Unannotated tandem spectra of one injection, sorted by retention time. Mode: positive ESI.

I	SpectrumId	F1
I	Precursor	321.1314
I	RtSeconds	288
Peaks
87.0464:17;
115.0374:11;
126.0415:12;
133.0686:11;
162.9915:13;
169.0118:9;
193.0454:10;
193.0886:19;
194.9662:10;
200.9637:11;
212.9455:14;
215.1345:23;
219.1429:10;
231.0175:8;
243.0550:9;
252.8892:12;
257.1765:10;
259.2429:11;
261.1407:16;
263.1288:19;
263.9916:13;
264.1275:9;
266.0664:10;
276.0496:10;
276.9282:10;
277.1007:17;
280.1277:11;
287.9252:16;
296.9272:16;
299.1038:8;
308.0628:14;
309.0425:14;
319.1526:26;
319.2072:8;
319.3101:19;
321.1347:100

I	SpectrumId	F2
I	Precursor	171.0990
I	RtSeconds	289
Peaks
100.9864:12;
102.9435:10;
115.0219:10;
116.9732:6;
118.0241:9;
131.9306:7;
133.0692:4;
139.1126:6;
140.9471:7;
165.0043:10;
165.0205:10;
171.0990:100

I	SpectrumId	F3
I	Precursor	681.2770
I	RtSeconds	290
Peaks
120.0807:9;
170.1009:6;
171.1060:8;
212.1067:7;
225.1013:16;
226.1149:8;
227.1193:8;
228.1003:9;
239.1154:9;
239.1468:6;
266.1185:7;
271.1302:7;
294.1055:9;
299.1407:100;
300.1396:21;
323.1479:10;
334.1359:7;
340.1289:8;
365.1450:7;
375.1612:9;
412.1582:9;
429.1642:73;
430.1613:7;
437.1543:7;
445.1547:7;
448.9757:7;
473.0950:9;
480.1738:8;
495.9497:7;
546.0937:7;
562.9359:8;
576.5192:8;
618.5981:10;
646.2388:9;
649.2472:10;
650.2560:17

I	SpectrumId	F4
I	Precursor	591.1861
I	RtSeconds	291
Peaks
104.1058:9;
133.1031:7;
166.0605:7;
184.0729:12;
187.1465:7;
199.0208:6;
203.8824:8;
215.0787:5;
217.0362:5;
235.1511:7;
238.0453:5;
260.8448:5;
310.0558:5;
319.1159:6;
320.9161:5;
328.7691:7;
339.2005:5;
365.1541:8;
373.1475:5;
375.1693:6;
377.1498:6;
400.1907:7;
413.3150:6;
415.1540:42;
416.1683:10;
416.2971:13;
442.1508:6;
474.9702:6;
475.0679:5;
489.2197:8;
537.0140:6;
549.2695:8;
572.2956:7;
573.2067:6;
588.2845:9;
591.1824:100

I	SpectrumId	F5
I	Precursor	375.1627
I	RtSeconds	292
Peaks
82.9445:6;
100.0744:6;
103.0386:6;
105.0690:6;
109.0657:6;
156.0751:6;
161.1296:8;
169.0975:13;
177.0774:8;
183.1156:6;
185.1318:5;
187.1525:9;
196.1166:6;
202.1021:6;
207.1372:7;
213.0826:6;
224.1211:7;
229.1339:6;
239.1456:7;
256.1112:7;
259.0166:9;
271.1594:6;
273.1237:6;
275.1117:6;
294.0108:6;
301.1209:6;
311.1277:7;
318.2045:6;
329.0949:6;
335.8974:6;
336.0189:7;
342.1171:9;
349.0070:6;
355.2013:6;
356.9926:6;
375.1624:100

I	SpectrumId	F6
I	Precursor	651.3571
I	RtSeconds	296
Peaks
84.0809:4;
121.0866:4;
133.0844:4;
147.9770:5;
174.0891:5;
207.1110:5;
223.0855:6;
232.9902:4;
242.0856:4;
256.1242:6;
266.3138:7;
285.1129:4;
303.1794:6;
304.9340:5;
319.1118:4;
326.1224:5;
351.1257:5;
356.9562:4;
361.0103:5;
364.1438:5;
373.0332:4;
375.1336:5;
380.0887:5;
444.0795:6;
470.3365:4;
471.4067:4;
475.0323:4;
475.2716:5;
481.2018:4;
520.9138:7;
531.6570:6;
545.3848:4;
616.2628:7;
648.3126:6;
649.2747:8;
651.3544:100

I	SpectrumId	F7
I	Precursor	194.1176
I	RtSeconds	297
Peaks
99.0423:17;
116.0456:16;
123.1157:15;
131.0798:19;
133.1019:20;
135.0434:66;
137.0899:17;
142.9731:5;
144.0165:15;
147.1170:14;
152.0767:10;
154.8467:14;
160.0558:16;
165.1287:15;
170.9787:10;
175.1123:29;
176.0551:9;
177.0284:21;
177.0863:18;
189.0358:10;
194.1200:100

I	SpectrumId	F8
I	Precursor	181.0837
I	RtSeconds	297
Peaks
85.0658:12;
95.9725:9;
96.0771:17;
97.9682:13;
105.0709:14;
111.0556:12;
113.9617:18;
123.0790:18;
123.1145:15;
124.0820:13;
133.0621:12;
134.0792:6;
135.0389:10;
140.0395:16;
141.9556:10;
142.8965:7;
144.9813:9;
159.9536:10;
159.9811:9;
170.8484:8;
171.1640:7;
181.0808:100

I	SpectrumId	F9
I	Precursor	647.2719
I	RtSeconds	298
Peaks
184.0736:10;
225.1030:18;
226.0819:16;
227.1137:13;
228.0823:11;
228.1000:10;
237.1058:16;
251.0786:14;
255.1094:15;
271.1112:26;
283.1132:17;
284.1080:11;
299.1029:27;
299.1384:86;
300.1112:28;
300.1436:28;
301.1201:11;
301.1541:19;
303.1455:19;
305.0397:12;
313.0935:12;
313.1259:24;
314.1273:24;
315.1289:15;
316.1230:10;
325.1188:12;
329.1523:22;
347.1663:12;
454.1838:11;
482.2237:12;
616.2510:17;
629.2582:62;
629.3395:16;
630.2538:23;
631.2258:10;
647.2622:100

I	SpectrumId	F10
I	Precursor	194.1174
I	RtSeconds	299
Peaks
80.9470:14;
83.0200:11;
93.0089:19;
116.9964:13;
120.9662:12;
135.0491:11;
138.0650:14;
145.0581:8;
147.1141:20;
149.0617:12;
151.0727:24;
156.9652:10;
157.0314:16;
169.9967:15;
171.0277:10;
173.0641:10;
175.1155:19;
179.0684:14;
180.0134:13;
194.1203:100

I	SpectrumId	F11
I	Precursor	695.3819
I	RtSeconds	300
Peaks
83.0227:5;
83.0863:6;
104.1056:10;
147.1212:5;
188.0490:6;
193.0538:6;
200.0690:5;
215.1227:6;
295.1499:5;
299.1543:9;
303.0785:5;
312.0788:6;
314.9654:5;
323.1404:5;
359.1449:5;
398.1767:7;
430.0856:5;
441.2469:5;
443.1804:7;
470.1915:5;
475.1353:6;
490.9602:7;
494.1575:7;
507.2825:6;
517.1061:6;
580.9317:5;
591.8169:5;
596.8646:5;
602.8599:5;
621.9384:5;
657.1565:8;
657.3218:7;
676.1504:5;
677.1823:6;
689.2110:5;
695.3807:100

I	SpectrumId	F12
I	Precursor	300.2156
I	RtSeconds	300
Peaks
85.0273:100;
91.0545:20;
105.0626:17;
123.0224:21;
123.1140:15;
125.0934:33;
128.0684:78;
141.1236:23;
142.0849:63;
157.0149:18;
165.0670:24;
165.0929:44;
172.9683:31;
188.0929:49;
197.0530:20;
202.1094:13;
202.9948:47;
206.0065:20;
212.1250:17;
218.0090:25;
225.0994:14;
229.0007:16;
239.1176:23;
240.0991:23;
240.2388:18;
243.1533:46;
247.0865:21;
253.1422:20;
257.1141:19;
261.0872:18;
269.9735:15;
272.1443:15;
283.1961:18;
294.8845:26;
298.1288:10;
300.2184:92

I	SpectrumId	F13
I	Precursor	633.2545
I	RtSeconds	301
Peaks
129.0700:8;
172.0779:8;
174.0894:12;
176.0880:9;
177.0992:15;
187.0862:9;
189.1029:20;
191.1143:35;
197.0867:14;
200.0757:9;
216.0235:9;
225.1447:9;
241.0662:13;
255.1157:42;
261.0578:12;
269.1177:11;
271.2027:15;
273.1245:8;
283.1053:11;
299.1396:9;
322.1337:8;
333.1456:19;
379.0948:10;
385.2997:9;
385.8255:8;
387.1375:10;
400.3330:11;
411.1592:10;
434.1882:12;
475.0636:9;
496.1986:9;
496.2721:10;
534.1683:9;
576.3580:13;
600.2521:10;
633.2565:100

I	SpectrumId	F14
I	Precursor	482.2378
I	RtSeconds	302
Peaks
86.0957:4;
125.0951:4;
126.0141:5;
134.1130:6;
137.0601:5;
151.0726:6;
156.1026:6;
175.0764:4;
191.1034:4;
196.9577:5;
202.1058:5;
217.0891:4;
264.0501:5;
270.2079:8;
286.0768:8;
287.1385:4;
289.1778:14;
303.0248:4;
303.2119:5;
306.2071:100;
307.2075:40;
319.1909:4;
331.1896:4;
346.1640:6;
352.0605:5;
365.2637:5;
371.0969:5;
380.2406:6;
382.9806:6;
395.1277:4;
408.0331:5;
440.9859:4;
462.2241:6;
466.2185:4;
480.3054:5;
482.2316:6

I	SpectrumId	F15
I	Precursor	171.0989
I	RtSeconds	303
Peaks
83.0848:5;
90.9010:6;
97.0607:11;
111.0447:7;
112.0250:8;
114.0901:10;
121.0508:11;
129.9803:6;
130.0528:11;
149.0468:8;
156.0501:12;
160.0390:9;
162.0084:5;
171.1015:100

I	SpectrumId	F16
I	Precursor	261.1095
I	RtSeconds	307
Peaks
128.9239:15;
133.1016:17;
141.0672:8;
157.9658:13;
161.1034:19;
170.8286:5;
189.0919:16;
195.1375:15;
196.9346:15;
197.1186:20;
199.9463:17;
210.0343:12;
211.0186:20;
213.9630:12;
214.2231:17;
235.1785:12;
237.0220:12;
237.9523:18;
238.9565:20;
243.1803:12;
261.1120:100

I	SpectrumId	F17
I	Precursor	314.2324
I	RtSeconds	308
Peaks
77.0047:2;
85.0275:29;
97.0572:1;
129.0776:2;
135.1127:2;
144.0983:4;
153.1263:4;
160.0209:1;
164.0609:1;
172.9680:1;
181.1211:2;
185.1281:1;
203.0607:1;
213.0028:2;
216.1246:1;
229.0838:2;
232.9902:1;
233.0360:1;
236.0345:1;
243.1459:1;
251.1219:2;
254.1385:2;
255.1619:9;
256.1569:1;
266.9748:1;
273.0639:1;
273.1107:1;
278.1275:1;
279.1294:1;
281.9812:2;
285.0022:1;
285.1369:2;
291.1098:2;
295.1058:1;
297.1254:1;
314.2332:100

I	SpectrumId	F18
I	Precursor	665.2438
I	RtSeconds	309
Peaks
84.0795:10;
104.1071:10;
120.0840:9;
133.0987:13;
134.0584:13;
142.0653:13;
146.0582:10;
188.0698:18;
223.0872:11;
233.0872:15;
234.0978:14;
243.0959:9;
248.1476:9;
257.1593:9;
276.9848:14;
278.2652:10;
291.0941:16;
297.1003:12;
315.0479:10;
315.1022:20;
315.1337:100;
316.1047:15;
316.1475:10;
331.1387:12;
332.2510:11;
333.1114:65;
334.1134:17;
343.1263:9;
379.1710:9;
443.1518:27;
518.0221:11;
529.2087:16;
622.0104:11;
631.2700:12;
648.2400:11;
662.7568:13

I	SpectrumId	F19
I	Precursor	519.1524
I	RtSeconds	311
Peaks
123.1173:7;
125.0271:7;
144.0795:10;
144.1441:7;
150.0695:8;
163.0453:21;
181.0483:23;
185.0540:13;
215.0824:8;
217.0517:8;
217.0729:8;
235.0661:59;
242.1209:6;
251.0764:8;
253.0747:81;
254.0846:8;
263.0932:15;
271.0293:7;
271.0865:100;
272.0863:12;
277.1445:22;
279.0590:23;
280.0680:8;
282.1553:14;
297.0703:7;
298.0632:7;
315.0753:31;
316.0768:14;
431.1737:27;
432.1733:21;
449.1710:7;
450.1817:7;
475.1686:33;
476.1686:20;
517.2952:13;
519.1550:93

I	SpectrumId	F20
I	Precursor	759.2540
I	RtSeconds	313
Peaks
163.0420:6;
181.0506:7;
181.0873:3;
233.0451:5;
235.0633:58;
236.0671:5;
241.0802:10;
253.0743:71;
254.0758:3;
257.0672:4;
271.0846:63;
272.0891:11;
273.0859:3;
279.0570:10;
285.0771:5;
289.0937:4;
297.0664:17;
298.0660:4;
315.0746:26;
431.1743:11;
475.1642:14;
519.1549:100;
519.4884:4;
520.1592:37;
521.1595:5;
537.1636:39;
538.1654:16

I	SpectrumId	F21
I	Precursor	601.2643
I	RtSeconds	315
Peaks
83.0835:11;
86.0965:14;
104.1060:39;
124.9988:12;
126.0267:10;
164.9686:11;
166.0695:13;
184.0750:100;
219.0952:8;
227.0809:9;
235.0599:9;
239.1158:11;
255.1252:11;
271.1451:17;
282.1258:10;
289.9334:9;
296.1817:12;
297.0307:8;
299.1434:30;
300.1416:21;
303.1371:18;
314.2306:12;
406.0762:10;
436.1381:11;
472.2487:10;
523.1981:9;
524.0507:10;
532.6535:9;
539.0926:10;
549.2396:9;
564.3047:55;
565.3129:14;
570.3355:9;
582.3214:28;
599.2872:13;
599.3231:20

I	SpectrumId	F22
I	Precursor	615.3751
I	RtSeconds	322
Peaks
104.1048:18;
112.0856:15;
113.0938:18;
125.9882:17;
135.0450:16;
135.1160:17;
139.1506:20;
147.1184:15;
157.1057:16;
166.0619:15;
177.9364:20;
189.1271:16;
212.9137:19;
225.9261:15;
239.0086:15;
239.1799:28;
243.0504:16;
268.0476:15;
301.1282:16;
323.2722:15;
349.2879:15;
367.2928:19;
385.3098:100;
386.3188:25;
387.2981:22;
403.3211:43;
403.9407:15;
415.1819:15;
421.3286:20;
439.3468:15;
507.2322:22;
544.3472:18;
573.2652:17;
579.3424:15;
585.2733:19;
598.3258:16

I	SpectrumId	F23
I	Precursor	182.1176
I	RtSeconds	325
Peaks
80.0477:11;
88.9321:18;
89.9395:14;
94.0651:7;
97.9883:15;
107.0557:16;
113.9648:46;
123.1152:21;
124.0879:14;
126.0520:12;
128.9696:17;
130.9661:17;
136.1132:64;
138.0672:17;
138.0959:5;
138.1199:9;
139.0372:43;
141.9555:14;
153.0530:14;
156.1407:14;
159.9665:12;
160.9679:18;
162.9781:15;
163.0414:10;
163.0762:17;
166.0848:14;
179.0091:11;
182.1188:100

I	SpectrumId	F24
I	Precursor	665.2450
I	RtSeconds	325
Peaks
80.9003:15;
101.0164:14;
110.0724:20;
162.0943:15;
187.0860:22;
188.0778:25;
190.0512:18;
199.1200:18;
202.0705:14;
205.0949:38;
210.0855:16;
212.1043:15;
217.1021:14;
233.0856:25;
243.1040:21;
253.0922:18;
254.1414:26;
264.0883:14;
281.1076:15;
284.9512:18;
295.1479:16;
315.0948:49;
315.1304:100;
316.1342:32;
334.1164:14;
369.1462:21;
428.2543:15;
511.1930:32;
529.2139:39;
530.2242:23;
531.1386:20;
565.6445:16;
587.3011:14;
631.2402:31;
632.4746:21;
646.8843:15

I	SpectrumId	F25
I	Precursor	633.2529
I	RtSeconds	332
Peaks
86.0967:5;
95.0489:5;
104.1039:5;
110.0710:4;
184.0759:9;
190.0939:5;
192.0721:6;
212.1311:5;
213.0071:5;
215.1209:5;
224.0934:5;
229.0631:5;
240.1262:4;
253.1003:5;
255.1103:5;
271.1359:8;
283.1545:6;
291.1400:4;
299.1379:100;
300.1421:18;
301.1378:5;
303.2226:4;
336.1252:6;
350.1496:4;
355.1535:5;
390.1986:4;
399.3246:7;
400.3302:9;
418.3479:7;
427.1424:5;
428.1478:7;
430.1456:5;
479.0886:7;
484.1434:6;
628.2378:6;
633.2488:15

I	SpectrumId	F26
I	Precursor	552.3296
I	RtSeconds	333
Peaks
81.0679:8;
104.1075:58;
124.9976:13;
142.0177:9;
150.1835:11;
151.9810:10;
159.1215:10;
175.1485:8;
180.0525:14;
184.0755:100;
189.1640:9;
193.0908:9;
225.0434:10;
279.1381:10;
279.1652:8;
297.2184:8;
343.1170:8;
349.0616:8;
353.0897:9;
399.7242:10;
409.4382:12;
412.2052:13;
413.2220:9;
416.9470:9;
427.9288:8;
454.2941:9;
455.3028:17;
461.1640:8;
479.0649:8;
489.4903:9;
491.1865:10;
517.3362:10;
526.9950:27;
527.5050:8;
527.9944:8;
552.3363:73

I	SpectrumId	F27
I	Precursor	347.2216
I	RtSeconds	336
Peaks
79.0547:10;
99.0798:9;
111.0930:10;
111.1175:11;
112.0729:10;
125.0543:11;
137.0950:9;
142.0738:12;
143.0022:10;
149.0961:28;
149.1303:9;
165.0899:91;
165.1284:18;
177.1264:18;
185.1334:11;
189.0909:22;
190.1248:9;
191.1076:15;
203.1016:17;
204.1078:26;
205.1212:20;
206.1233:11;
214.1358:10;
215.1092:10;
231.1387:15;
235.0972:13;
255.1358:11;
281.1555:12;
291.1382:9;
293.1915:13;
300.1631:9;
311.1892:22;
319.1868:11;
329.2132:40;
331.1559:9;
347.2230:100

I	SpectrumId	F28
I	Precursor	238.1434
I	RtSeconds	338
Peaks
84.9606:5;
85.0984:3;
109.0672:8;
109.0999:4;
119.0868:4;
120.0785:4;
128.0372:4;
130.0772:3;
135.0778:3;
136.1130:14;
138.0971:8;
148.0777:4;
149.0751:3;
150.1102:3;
150.1297:2;
154.9305:2;
162.0470:3;
163.1443:2;
173.1318:4;
178.1238:45;
179.0803:3;
179.1249:17;
179.1625:3;
181.1201:3;
183.0641:2;
193.1685:2;
195.0992:3;
195.9524:2;
221.1438:3;
238.1444:100

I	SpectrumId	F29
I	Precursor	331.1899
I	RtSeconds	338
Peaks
93.0708:7;
124.9928:7;
127.0872:8;
131.0818:8;
145.0985:10;
147.0799:14;
147.1186:7;
148.0864:6;
151.0767:6;
157.9372:5;
162.0689:7;
170.1085:5;
180.0963:7;
183.1132:5;
201.9664:7;
203.0336:6;
217.1083:6;
221.1223:6;
239.1468:8;
239.1772:13;
254.1604:5;
255.1573:8;
258.0333:6;
267.1766:16;
268.1742:11;
270.2229:7;
289.1469:5;
291.0450:5;
293.1564:6;
295.1602:5;
295.2246:5;
296.1732:11;
299.0334:8;
303.1443:7;
313.1798:10;
331.1913:100

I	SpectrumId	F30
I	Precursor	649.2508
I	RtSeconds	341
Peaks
87.1035:13;
111.1158:16;
120.0830:24;
129.0959:26;
145.0283:16;
195.0928:15;
205.1088:18;
213.1106:16;
225.0862:16;
226.1176:22;
255.1125:20;
299.1379:100;
300.1412:22;
315.1300:21;
318.1005:17;
341.0393:14;
352.0673:13;
359.1316:13;
361.1399:13;
367.1294:17;
378.2343:16;
403.7153:16;
442.7889:16;
443.1277:14;
445.1604:28;
452.8895:13;
471.3118:13;
475.0110:17;
495.1977:15;
590.8230:17;
593.4611:14;
594.4985:20;
597.2322:13;
614.5801:16;
646.4758:14;
649.2549:36

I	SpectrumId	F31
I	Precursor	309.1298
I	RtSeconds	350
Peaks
95.0467:7;
139.0051:6;
145.1073:13;
157.0939:10;
168.9833:5;
173.1294:10;
174.1348:9;
184.0722:7;
195.1409:9;
212.1601:8;
216.1358:7;
217.1245:12;
220.0516:12;
220.8755:3;
223.0504:12;
223.8152:7;
228.0984:9;
235.1575:5;
259.0926:14;
260.1165:9;
267.1524:5;
283.1031:4;
288.1459:8;
292.1928:5;
309.1321:100

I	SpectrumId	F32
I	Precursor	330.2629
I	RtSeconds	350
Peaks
81.0686:8;
85.0270:28;
86.0316:4;
99.1132:8;
113.0577:44;
119.0844:8;
123.0791:7;
137.0978:8;
144.1033:6;
147.9663:10;
178.9285:10;
184.0676:7;
187.0732:7;
196.0692:8;
198.9890:4;
213.9778:8;
215.0915:5;
222.0808:5;
223.0996:7;
251.1210:17;
259.0882:5;
267.1886:5;
271.1956:14;
277.1481:6;
287.1085:8;
295.1077:5;
298.1243:8;
299.1018:5;
303.9878:7;
313.0900:7;
313.1198:6;
313.6788:7;
314.3109:6;
317.0797:7;
326.1411:11;
330.2649:100

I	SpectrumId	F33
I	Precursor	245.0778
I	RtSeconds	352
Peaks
84.9590:8;
100.1147:8;
124.0874:17;
125.0920:9;
128.0030:11;
141.0015:7;
143.0400:6;
143.1425:9;
177.0005:8;
180.1742:11;
182.0927:15;
185.9832:5;
194.9050:13;
205.0220:9;
208.1935:6;
211.1691:10;
226.0614:10;
245.0805:100

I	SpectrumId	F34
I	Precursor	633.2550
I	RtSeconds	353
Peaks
158.0931:5;
160.0744:12;
174.0918:7;
186.0949:5;
187.0847:5;
198.0822:5;
211.1339:5;
212.1262:5;
223.0914:5;
225.1022:21;
226.1036:8;
227.0829:7;
239.1171:10;
254.1157:6;
254.1385:9;
255.1145:17;
266.1162:8;
269.1136:9;
270.1048:6;
271.1070:6;
271.1467:10;
272.1462:6;
273.1230:5;
283.1103:18;
285.1215:16;
299.1386:100;
300.1391:15;
301.1167:8;
327.1305:9;
347.1335:7;
399.1613:6;
411.1619:7;
427.1446:5;
429.1649:14;
556.3117:6;
633.2577:80

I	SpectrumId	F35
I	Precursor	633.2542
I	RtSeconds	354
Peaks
97.0620:9;
152.0084:8;
158.0929:8;
168.1074:11;
172.0748:13;
184.0744:10;
187.0838:9;
198.0587:9;
226.0367:9;
227.1143:8;
230.0782:10;
239.1201:8;
240.1165:8;
256.1516:11;
265.0168:11;
269.1898:12;
271.0258:9;
281.1214:8;
283.1045:17;
284.1185:17;
288.0943:8;
299.0963:8;
299.1371:100;
300.1382:15;
301.1439:11;
315.1319:13;
337.1424:8;
354.1282:9;
397.1830:8;
430.1862:8;
441.3274:9;
554.7281:8;
591.2219:13;
595.2646:8;
631.2670:9;
631.3499:9

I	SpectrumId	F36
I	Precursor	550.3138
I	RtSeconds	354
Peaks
81.0705:6;
104.1028:12;
116.9601:6;
124.9962:6;
127.0501:8;
145.0863:6;
166.0616:7;
171.0600:8;
184.0743:81;
185.0771:10;
186.8853:6;
191.1737:7;
195.1041:7;
215.1079:6;
217.1967:8;
240.0803:6;
253.2517:8;
257.0862:9;
266.1055:7;
342.9312:6;
382.9994:11;
384.9876:8;
393.0897:6;
411.0760:8;
417.7674:10;
420.3215:6;
421.3000:9;
451.2250:6;
451.4948:7;
461.2285:9;
462.2109:8;
466.9442:6;
486.1939:6;
486.2849:11;
507.4927:22;
550.3179:100

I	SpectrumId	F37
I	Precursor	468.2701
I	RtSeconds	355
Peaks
84.9589:12;
109.0997:13;
121.1047:16;
155.0093:12;
159.1156:14;
163.1453:14;
164.9547:15;
184.0754:12;
185.0071:11;
191.1129:14;
193.0862:14;
198.9582:16;
202.0857:12;
213.1014:17;
221.1891:12;
245.0822:25;
252.0219:11;
253.2153:13;
270.0069:14;
272.0126:14;
273.2588:12;
277.8832:16;
278.2461:23;
294.1075:11;
297.0132:11;
297.2516:21;
314.2722:12;
318.9820:11;
328.9810:15;
337.1619:15;
406.2001:18;
407.2189:28;
418.2651:16;
425.2277:21;
450.2736:20;
468.2727:100

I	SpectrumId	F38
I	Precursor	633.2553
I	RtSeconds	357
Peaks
104.1070:9;
129.0708:6;
197.1043:9;
205.0972:12;
207.1077:12;
212.1067:8;
215.0941:6;
225.1102:12;
227.1128:9;
239.1212:7;
241.1015:29;
255.1113:19;
256.1133:10;
257.1251:9;
273.1241:7;
275.0472:6;
279.1176:6;
283.1052:34;
284.1109:9;
285.1246:10;
299.1389:45;
300.1423:10;
301.1150:39;
302.1150:12;
311.0970:6;
313.1254:6;
315.1385:7;
333.1461:7;
341.1122:15;
383.1611:8;
384.1575:9;
412.1575:14;
473.2034:6;
531.6888:7;
561.2990:6;
633.2577:100

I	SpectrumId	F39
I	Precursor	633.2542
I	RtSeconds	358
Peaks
161.0719:6;
183.0689:5;
188.0882:5;
201.1033:4;
205.0679:5;
205.0955:7;
220.0646:6;
227.1113:7;
233.0803:5;
240.0900:4;
240.1167:6;
253.0904:6;
255.1108:9;
255.1415:5;
256.1143:5;
283.1060:23;
284.1137:15;
297.1193:6;
299.0982:6;
299.1385:54;
300.1398:5;
302.1216:13;
309.1048:5;
318.1059:4;
329.1271:5;
378.1375:6;
411.1544:5;
412.1493:6;
443.1451:5;
477.1708:5;
498.2611:5;
513.0521:6;
526.2153:6;
597.2502:6;
630.8306:7;
633.2543:100

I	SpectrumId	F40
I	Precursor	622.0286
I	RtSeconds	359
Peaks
164.9651:3;
206.9698:3;
227.9229:3;
228.9112:6;
229.9276:4;
244.9273:3;
245.9333:2;
246.9198:2;
247.9359:3;
257.1453:3;
261.9004:2;
264.9846:2;
269.9391:5;
274.9340:5;
278.1847:2;
287.9515:6;
289.9401:3;
297.1274:4;
331.9647:5;
333.9496:2;
342.0319:3;
367.9795:2;
373.9645:3;
391.9674:2;
393.9632:5;
413.9855:3;
415.9647:3;
444.3706:3;
455.9876:2;
477.9981:4;
497.0608:3;
521.9744:3;
540.0065:17;
558.0150:4;
620.3872:5;
622.0303:100

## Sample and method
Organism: Homo sapiens
Mass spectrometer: maXis 4G
Study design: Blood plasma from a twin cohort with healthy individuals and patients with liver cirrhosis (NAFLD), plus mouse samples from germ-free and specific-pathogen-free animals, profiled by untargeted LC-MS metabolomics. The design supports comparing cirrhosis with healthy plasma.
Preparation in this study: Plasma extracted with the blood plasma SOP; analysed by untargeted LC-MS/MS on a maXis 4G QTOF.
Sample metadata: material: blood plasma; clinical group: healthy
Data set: Nobel twin study blood plasma
